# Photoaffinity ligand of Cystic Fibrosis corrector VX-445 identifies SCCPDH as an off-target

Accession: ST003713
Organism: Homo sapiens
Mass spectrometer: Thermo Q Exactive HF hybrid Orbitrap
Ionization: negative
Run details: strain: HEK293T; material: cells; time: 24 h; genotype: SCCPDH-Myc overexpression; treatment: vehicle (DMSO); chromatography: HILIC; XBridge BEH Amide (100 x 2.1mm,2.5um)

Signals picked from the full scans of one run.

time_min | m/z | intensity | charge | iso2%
1.48 | 513.019 | 4.3e4 | - | -
1.48 | 427.005 | 4.1e4 | - | -
1.48 | 136.862 | 3.9e4 | - | -
1.48 | 477.038 | 3.5e4 | - | -
1.48 | 226.801 | 3.5e4 | - | -
1.48 | 415.005 | 3.1e4 | - | -
1.48 | 185.027 | 2.9e4 | - | -
1.48 | 382.999 | 2.8e4 | - | -
1.48 | 529.013 | 2.8e4 | - | -
1.48 | 365.008 | 2.8e4 | - | -
1.48 | 397.014 | 2.7e4 | - | -
1.48 | 568.363 | 2.7e4 | - | -
1.48 | 434.991 | 2.7e4 | - | -
1.48 | 173.046 | 2.6e4 | - | -
1.48 | 260.008 | 2.5e4 | - | -
1.48 | 411.010 | 2.4e4 | - | -
1.48 | 452.278 | 2.4e4 | - | -
1.48 | 480.310 | 2.4e4 | - | -
1.48 | 367.003 | 7.6e4 | - | -
1.48 | 224.803 | 7.0e4 | - | -
1.48 | 445.032 | 4.9e4 | - | -
1.48 | 377.008 | 3.1e4 | - | -
1.48 | 287.084 | 3.0e4 | - | -
1.48 | 379.004 | 2.8e4 | - | -
1.48 | 714.510 | 2.5e4 | 1 | -
1.48 | 427.041 | 2.4e4 | - | -
1.49 | 399.010 | 9.2e4 | - | -
1.49 | 126.904 | 6.7e4 | - | -
1.49 | 381.019 | 6.6e4 | - | -
1.49 | 384.994 | 5.6e4 | - | -
1.49 | 413.026 | 5.6e4 | - | -
1.49 | 171.012 | 4.8e4 | - | -
1.49 | 394.999 | 3.7e4 | - | -
1.49 | 441.020 | 3.3e4 | - | -
1.49 | 409.014 | 3.0e4 | - | -
1.49 | 252.994 | 3.0e4 | - | -
1.49 | 466.997 | 2.9e4 | - | -
1.49 | 412.989 | 2.7e4 | - | -
1.49 | 747.568 | 2.7e4 | - | -
1.49 | 395.035 | 2.4e4 | - | -
